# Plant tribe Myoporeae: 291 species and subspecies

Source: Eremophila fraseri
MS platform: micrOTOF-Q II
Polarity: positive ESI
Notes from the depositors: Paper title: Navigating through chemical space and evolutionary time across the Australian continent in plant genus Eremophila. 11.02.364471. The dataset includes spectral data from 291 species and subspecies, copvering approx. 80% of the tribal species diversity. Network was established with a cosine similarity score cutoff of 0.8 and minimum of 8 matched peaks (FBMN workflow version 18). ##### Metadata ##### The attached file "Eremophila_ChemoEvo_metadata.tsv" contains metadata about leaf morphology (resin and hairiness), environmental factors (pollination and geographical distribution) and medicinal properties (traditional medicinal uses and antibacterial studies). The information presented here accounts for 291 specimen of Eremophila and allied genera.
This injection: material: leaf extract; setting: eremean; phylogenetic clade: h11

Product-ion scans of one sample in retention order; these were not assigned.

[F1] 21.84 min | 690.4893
657.5248 54
657.4519 103
656.4612 558
655.4571 999
353.2327 92
352.2159 30
351.2816 37
351.2224 75
336.2306 51
335.2198 389
321.2363 34
318.2121 35
317.2089 146
304.2396 47
303.2398 151
285.2145 43
251.1219 30
247.1167 31
175.1460 34
151.1504 36
149.1311 39
145.1036 33

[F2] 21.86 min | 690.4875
657.4653 100
656.4599 495
655.4518 999
354.2377 29
353.2273 139
351.2070 38
336.2250 72
335.2202 320
321.2370 66
318.2102 37
317.2115 111
304.2315 35
303.2342 180
285.2195 79
277.1763 24
267.2059 21
265.1391 22
201.1622 20
161.1337 22
151.1503 62
95.0843 33
67.0516 21

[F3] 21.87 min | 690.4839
657.4617 70
656.4568 443
655.6747 21
655.4514 999
354.2291 21
353.2325 82
351.2183 49
336.2251 81
335.2216 287
322.2677 21
321.2372 57
318.2141 23
317.2120 88
304.2323 58
303.2329 167
285.2177 55
267.2076 29
201.1648 23
175.1409 22
161.1333 28
151.1466 66
95.0861 18

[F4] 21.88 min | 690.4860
658.4396 18
657.4642 65
656.6490 19
656.4570 442
655.7860 18
655.4553 999
354.2389 19
353.2320 95
336.2180 48
335.2195 309
321.2441 62
317.2089 78
304.2323 34
303.2315 146
285.2213 38
239.1472 24
201.1614 29
187.1408 19
179.1412 18
175.1462 41
151.1500 33
95.0888 31

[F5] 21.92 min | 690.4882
657.4584 111
656.4597 449
655.6710 27
655.4575 999
354.2394 26
353.2332 93
336.2206 80
335.2181 278
321.2422 62
318.2107 35
317.2100 122
305.2360 22
304.2369 47
303.2275 197
299.1981 25
285.2228 30
241.1382 28
175.1499 32
163.1472 31
151.1476 28
123.1140 25
121.0988 39

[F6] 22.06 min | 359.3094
341.2964 210
285.2768 67
267.2664 169
141.1587 51
137.1287 99
125.1303 53
123.1166 160
113.1296 51
111.1159 161
109.1010 476
99.1166 172
99.0826 51
97.1001 257
95.0851 684
85.1011 648
83.0849 285
81.0700 380
75.0427 67
72.0877 85
71.0847 999
69.0696 189
67.0542 180

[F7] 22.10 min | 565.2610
565.2537 184
487.3923 50
413.2236 40
387.2835 62
362.0989 219
361.0907 999
345.2292 43
261.0759 55
215.1467 52
67.0536 37

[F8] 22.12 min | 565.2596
565.2589 229
387.7966 71
362.0889 182
361.0920 999
313.2983 41
169.1147 50
157.0929 42

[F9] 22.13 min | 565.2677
363.0938 83
362.0924 194
361.1761 95
361.0872 999
286.2343 49
189.1656 49
121.0986 45
83.0896 45

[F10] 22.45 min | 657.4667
641.4497 94
640.4677 405
639.4554 999
321.2429 384
320.2245 150
319.2262 899
304.2313 294
303.2289 999
301.2174 792
286.2225 85
285.2198 376
283.2051 103
273.2192 122
267.2039 124
255.2143 173
203.1742 76
201.1617 98
199.1488 100
175.1497 99
163.1476 75
161.1293 116
135.1154 104

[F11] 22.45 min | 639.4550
639.4580 999
321.2448 128
320.2224 171
319.2296 636
304.2367 243
303.2325 760
302.2172 114
301.2176 542
285.2173 287
283.2074 105
273.2203 114
255.2105 172
203.1836 99
201.1609 230
179.1411 102
149.1315 119
137.0945 96
135.1134 110
123.1170 95
119.0867 96
109.0992 235
95.0833 96

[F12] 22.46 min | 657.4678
641.4620 126
640.4653 398
639.4613 999
322.2346 106
321.2406 288
320.2322 177
319.2264 841
304.2325 350
303.2309 926
302.2170 151
301.2134 657
285.2206 304
283.2042 203
273.2181 92
257.2241 87
213.1657 91
201.1628 176
179.1428 117
175.1499 138
149.1308 125
123.1138 139
95.0857 131

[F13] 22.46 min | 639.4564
639.4579 999
320.2248 94
319.2272 617
304.2331 119
303.2290 575
302.2136 134
301.2161 413
285.2184 248
283.2154 106
273.2168 100
267.2065 103
255.2102 136
201.1640 127
175.1411 89
163.1557 85
163.1061 84
161.1316 158
149.0927 92
123.1143 90
121.1001 116
107.0836 92
95.0886 99

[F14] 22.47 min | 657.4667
641.4789 95
640.4587 385
639.4571 999
621.4525 107
321.2414 287
320.2275 146
319.2265 844
304.2343 264
303.2315 953
302.2173 152
301.2166 667
286.2278 114
285.2227 312
283.2010 116
273.2224 89
267.2077 143
255.2124 92
201.1638 145
163.1133 83
149.1276 101
135.1161 79
95.0841 125

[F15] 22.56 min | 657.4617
641.4686 135
640.4562 504
639.4636 952
622.4538 251
621.4497 293
321.2380 359
320.2232 289
319.2248 878
304.2378 190
303.2275 999
301.2141 851
286.2303 96
285.2228 305
283.2039 216
273.2204 105
257.2330 117
201.1627 152
151.1097 90
149.1350 97
121.1003 93
109.1004 132
107.0856 120

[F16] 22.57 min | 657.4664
640.4643 396
639.4640 773
622.4481 271
621.4572 272
322.2351 106
321.2425 285
320.2272 245
319.2255 932
304.2334 177
303.2314 999
302.2161 226
301.2142 833
285.2175 261
283.2017 251
273.2153 165
267.2185 122
255.2114 129
201.1634 122
199.1467 126
123.1153 116
121.1006 101
109.1019 120

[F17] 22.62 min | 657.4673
640.4637 387
639.4614 670
622.4507 188
621.4513 367
321.2422 256
320.2337 167
319.2272 999
304.2372 120
303.2300 907
302.2180 160
301.2171 738
285.2200 258
283.2055 179
273.2206 111
255.2078 170
201.1632 129
179.1408 110
177.1246 98
165.0910 105
123.1155 107
121.1008 98
109.1020 97

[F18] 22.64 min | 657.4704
641.4658 87
640.4661 323
639.4576 574
622.4462 170
621.4490 228
321.2388 273
320.2276 160
319.2233 999
304.2341 168
303.2295 690
302.2180 168
301.2163 536
285.2188 222
283.2029 135
273.2199 107
255.2157 89
217.1548 103
201.1643 107
199.1459 99
163.1479 88
161.1326 83
109.1009 99

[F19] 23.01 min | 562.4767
361.1428 85
361.0923 175
306.2645 260
305.2461 999
287.2433 205
259.2495 64
249.1802 101
225.2318 63
209.1626 69
207.1309 65
205.1936 443
203.2249 60
203.1916 63
191.1525 69
185.1301 72
177.1776 69
141.0900 159
127.0747 80
123.1309 69
111.1156 69
109.0960 81
95.0853 148

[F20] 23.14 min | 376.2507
304.1714 320
302.1936 477
292.1960 999

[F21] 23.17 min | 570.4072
322.2718 80
321.2482 110
304.2371 150
303.2320 462
286.2281 57
285.2203 133
257.2317 99
242.7537 55
235.1622 59
234.1554 140
233.1530 999
215.1352 68
198.1236 61
191.0868 62
179.1455 61
177.0910 114
145.1022 62
137.1298 59
127.1126 55
109.0945 58
95.0897 63
81.0678 110

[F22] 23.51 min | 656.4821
605.4476 72
322.2481 61
321.2393 558
320.2275 189
319.2243 999
313.2701 73
304.2296 219
303.2318 737
302.2137 111
301.2182 317
285.2205 130
284.2001 85
283.2060 99
273.2171 157
267.1985 65
255.2066 115
203.2258 60
193.1172 60
179.1039 61
175.1523 130
135.1191 102
83.0487 104

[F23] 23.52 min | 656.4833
601.4547 52
447.5329 53
379.1071 62
322.2555 104
321.2411 452
320.2291 205
319.2278 938
304.2326 185
303.2284 999
302.2152 128
301.2159 567
286.2285 53
285.2170 165
283.2014 105
273.2230 71
257.2061 54
255.2148 67
231.2503 56
203.2043 70
173.1294 54
161.1253 64
95.0853 81

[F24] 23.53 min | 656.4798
322.2446 82
321.2398 528
320.2284 297
319.2269 999
304.2335 131
303.2311 920
302.2233 129
301.2137 423
286.2354 54
285.2193 202
284.2023 60
283.2575 55
283.2060 92
273.2308 72
255.2116 197
161.1261 54
133.0788 57
123.1151 94
121.1091 80
109.1006 83
107.0824 66
83.0903 82

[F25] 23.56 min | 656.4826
509.9585 54
378.9958 46
322.2461 58
321.2440 406
320.2230 234
319.2274 999
304.2393 89
303.2325 658
302.2160 193
301.2169 470
285.2230 175
283.2063 129
275.2762 45
273.2214 143
267.2017 71
255.2127 54
237.1631 52
231.1397 47
175.1509 65
175.1068 68
109.0980 52
83.0447 55

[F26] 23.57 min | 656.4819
623.6141 65
322.2549 128
321.2395 509
320.2314 188
319.3910 71
319.2244 999
313.2761 48
304.2347 145
303.2323 687
302.2260 96
301.2184 669
286.2359 49
285.2310 78
283.2001 157
273.2194 76
267.2090 127
257.2159 87
255.2069 88
199.1418 64
163.1181 49
135.0830 64
99.0492 59

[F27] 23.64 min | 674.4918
641.4700 88
640.4777 430
639.7257 40
639.4606 999
337.2421 55
321.2407 54
320.2269 129
319.2274 563
304.2353 114
303.2275 280
302.2139 52
301.2208 111
285.2228 74
283.1992 61
267.2016 45
257.2114 45
230.9780 45
219.1870 55
187.1985 49
179.1433 51
163.1499 42
109.1007 50

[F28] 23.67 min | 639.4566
639.4599 999
320.2313 144
319.2278 784
304.2307 119
303.2318 266
302.2676 89
301.2142 396
285.2164 206
273.2182 258
268.2138 80
267.2136 128
217.1904 88
199.1401 87
179.1358 109
149.1289 106
137.1318 100
135.1143 177
123.1161 80
121.1025 139
109.1001 221
107.0903 132
95.0861 181

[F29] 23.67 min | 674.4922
641.4590 127
640.4622 448
639.4581 999
337.2335 31
322.2478 29
321.2358 64
320.2279 111
319.2247 576
304.2392 47
303.2303 281
302.2221 28
301.2141 158
286.2153 26
285.2180 70
283.2022 46
273.2197 38
267.2109 25
255.2061 30
201.1660 40
179.1361 22
149.1370 22
109.0989 33

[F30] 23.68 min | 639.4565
639.4549 999
320.2236 193
319.2261 705
304.2369 108
303.2246 329
302.2162 72
301.2137 391
286.2180 68
285.2231 68
273.2206 204
267.2103 101
257.2234 90
255.2097 170
201.1618 160
179.1379 102
175.1501 70
173.1312 94
163.1466 104
135.1147 115
123.1155 113
109.1020 167
93.0688 93

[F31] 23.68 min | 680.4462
680.4534 999
310.2757 101

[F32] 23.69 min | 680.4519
680.4615 999
235.1395 84

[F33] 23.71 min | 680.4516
680.7126 42
680.4501 576
679.4510 999

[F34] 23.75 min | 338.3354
338.3382 258
153.1230 188
139.1113 225
135.1172 317
128.1065 270
121.1012 208
114.0919 620
111.1148 389
111.0796 300
109.0990 460
107.0846 387
100.0745 433
97.1012 993
97.0629 279
95.0858 497
86.0582 270
85.1015 378
83.0856 999
81.0690 554
71.0850 428
69.0687 931
67.0549 274

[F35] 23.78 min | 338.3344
303.2985 143
149.1349 259
142.1219 148
135.1159 350
125.0944 201
123.1151 265
121.1014 259
114.0914 333
111.1181 337
109.0984 178
107.0846 228
100.0771 352
97.1009 839
97.0639 242
95.0847 350
93.0696 184
86.0573 178
85.1018 169
83.0856 999
81.0712 410
71.0843 373
69.0694 676

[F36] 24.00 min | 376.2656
303.1853 278
302.2032 677
292.3265 272
292.2509 400
292.2066 999
209.1333 478
126.0560 300

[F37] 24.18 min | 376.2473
302.1955 999
293.2444 387
293.1980 705
292.1885 387
208.1512 573
186.9806 488
73.9835 418

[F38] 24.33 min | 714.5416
698.5563 51
697.5435 380
696.7890 49
696.5307 659
549.9474 53
536.5237 52
535.4864 412
534.4839 999
519.5066 82
518.4956 156
517.4836 275
516.4755 558
504.4726 61
315.2946 46
280.2606 88
263.2582 150
262.2519 470
175.1376 70
101.0699 61

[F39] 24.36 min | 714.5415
698.6711 59
698.5560 112
697.5306 429
696.5435 776
536.4786 96
535.4913 362
534.4885 999
519.4801 66
518.4858 88
517.4739 208
516.4800 931
505.4773 112
504.4696 136
305.2358 55
280.3222 72
280.2534 128
273.2834 68
272.2972 57
272.2561 82
263.2532 92
262.2544 368
136.1060 71

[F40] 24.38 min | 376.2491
302.1845 999
294.1887 403
292.1939 399
275.1878 209

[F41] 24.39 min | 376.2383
358.2306 458
302.1819 941
294.1922 928
292.2047 999
271.2219 451

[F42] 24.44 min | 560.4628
459.9213 55
398.4132 47
323.3297 36
322.2464 119
321.2422 509
304.2360 239
303.2290 999
286.2231 74
285.2188 259
267.2527 66
267.2104 92
205.1981 36
203.2228 54
201.1665 73
175.1562 38
161.1232 38
149.1285 34
145.1181 34

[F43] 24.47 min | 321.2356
201.1620 722
163.1431 290
163.1113 278
161.1321 446
159.1172 306
149.1333 337
147.1142 298
145.1028 498
135.1161 625
133.1006 349
131.0845 269
121.1005 468
119.0853 403
109.1000 639
107.0856 688
105.0680 502
95.0852 774
93.0683 581
83.0509 287
81.0703 999
79.0537 344
67.0548 290

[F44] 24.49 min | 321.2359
201.1631 547
173.1284 234
161.1327 463
159.1174 239
149.1316 218
149.0958 252
145.0986 511
137.0989 221
135.1163 466
133.1012 442
131.0866 257
123.1153 401
121.1007 626
119.0848 478
109.1005 907
107.0865 522
105.0693 427
95.0842 567
93.0714 626
83.0492 329
81.0687 999
79.0546 217

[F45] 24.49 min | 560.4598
323.2672 26
322.2455 116
321.2437 468
304.2346 214
303.2317 999
286.2195 72
285.2202 245
267.2069 70
257.2220 36
221.1866 27
219.1730 41
205.1889 56
203.1814 27
201.1636 126
179.1403 29
177.1614 25
176.1112 25
163.1115 37
149.0994 61
123.1143 44
109.0966 30
95.0819 29

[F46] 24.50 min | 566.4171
361.2303 21
345.2415 25
344.2310 191
343.2226 999
323.2593 18
282.3066 26

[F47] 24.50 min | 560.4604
348.7460 23
322.2405 113
321.2420 525
305.2969 26
305.2375 31
304.2355 213
303.2315 999
286.2284 65
285.2187 288
268.2062 30
267.2076 80
257.2276 42
229.1557 40
219.1956 30
215.2187 23
211.1521 21
202.1696 23
201.1600 93
179.1572 31
163.1087 27
161.1349 26
135.1125 22

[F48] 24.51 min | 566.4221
566.4269 49
361.2319 36
345.2258 45
344.2283 225
343.3974 44
343.2242 999
217.1564 24

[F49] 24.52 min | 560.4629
343.2260 36
322.2435 104
321.2440 448
305.2441 32
304.2362 230
303.2310 999
286.2247 78
285.2233 279
275.2295 25
267.2144 66
245.1922 28
229.1553 35
219.1705 36
201.1633 68
191.1788 35
179.1448 28
165.1276 26
151.1199 32
151.0735 26
123.1158 43
119.0790 29
109.0977 26

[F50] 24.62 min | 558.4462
343.2299 56
322.2470 56
321.3144 60
321.2388 272
304.2370 180
303.2304 715
286.2274 51
285.2162 149
267.2101 55
243.1854 44
222.1930 68
221.1890 65
204.1805 230
203.1776 999
201.1670 78
179.1465 47
176.1414 49
161.1279 51
147.1194 102
135.1124 42
133.1006 48
109.0981 50

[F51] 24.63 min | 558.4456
400.3038 38
322.2448 100
321.2426 337
304.2346 129
303.2325 687
286.2229 63
285.2175 193
267.2183 56
222.2076 38
221.1857 57
205.1901 43
204.1826 161
203.1792 999
202.1723 49
201.1589 57
175.2048 35
175.1487 98
163.1462 36
161.1328 73
147.1188 87
133.0944 47
121.0990 36

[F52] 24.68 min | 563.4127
563.4197 177
361.2338 73
359.2605 61
359.2122 91
344.3139 52
344.2246 202
343.2218 999
153.1791 49

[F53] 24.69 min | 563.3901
359.2191 66
345.2395 56
344.2256 408
343.2252 999
310.3235 64
303.2285 52

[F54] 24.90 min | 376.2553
376.2571 999
374.2665 53
302.1844 208
294.2033 55
293.1891 96
292.2136 104
275.1907 61
209.1267 75

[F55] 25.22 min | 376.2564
376.2580 999
358.2411 79
302.1845 79
293.1839 113
292.2693 55
292.1995 168

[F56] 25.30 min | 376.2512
374.2409 291
358.2466 309
343.2944 315
303.1914 321
302.1909 707
294.2098 422
293.1808 999
292.2035 297
111.0873 440

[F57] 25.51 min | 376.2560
376.2606 999
302.2521 51
302.1781 223
293.1879 94
292.1960 104
275.1796 61
218.1440 56

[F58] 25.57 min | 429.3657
429.3658 169
304.2308 58
275.1990 65
243.1965 60
233.1500 80
219.1405 62
205.1710 65
205.1152 188
191.1069 128
189.1166 62
177.0908 67
173.1426 61
166.0937 86
165.0901 999
163.1106 204
161.0916 61
149.0965 68
123.1536 60
109.0972 59
85.1008 86
83.0839 80
71.0858 95

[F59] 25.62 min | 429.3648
429.3685 149
303.2299 58
289.2205 35
247.1627 29
234.1712 34
219.1362 97
205.1224 139
203.1360 30
201.1314 32
191.1067 190
178.0988 34
177.0926 136
166.0919 140
165.0901 999
163.1105 113
139.0719 36
97.0997 41
95.0831 31
85.1016 44
81.0659 59
71.0873 59
69.0714 33

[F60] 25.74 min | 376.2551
302.1810 999
292.1993 730

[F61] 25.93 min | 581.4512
429.3693 113
427.3575 86
357.2087 70
350.1990 57
217.1215 90
189.1167 48
166.0966 135
165.0889 999
154.0928 80
153.0918 178
85.1027 48

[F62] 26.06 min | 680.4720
666.4555 30
665.4506 127
664.4517 390
663.4509 999
609.4805 27
609.4019 46
608.3897 175
607.3903 399
552.3297 61
551.3171 106
495.2742 49
307.1852 26

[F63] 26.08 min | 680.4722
665.4507 96
664.4534 642
663.4500 999
609.3984 44
608.3976 167
607.3860 382
552.3229 59
551.3287 102
495.2477 58

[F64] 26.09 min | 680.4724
665.5758 36
665.4797 74
664.6804 24
664.4540 501
663.6314 51
663.4533 999
609.4015 34
608.7740 19
608.3853 212
607.3878 385
552.3277 23
551.4235 39
551.3383 75
547.5697 27
495.2512 23

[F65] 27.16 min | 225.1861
225.1896 79
208.1920 135
207.1835 999
152.1375 72
151.1152 78
137.1086 86
121.0774 97
110.0857 77
109.0765 130
96.0676 185
95.0586 541
81.0425 53
69.0441 139
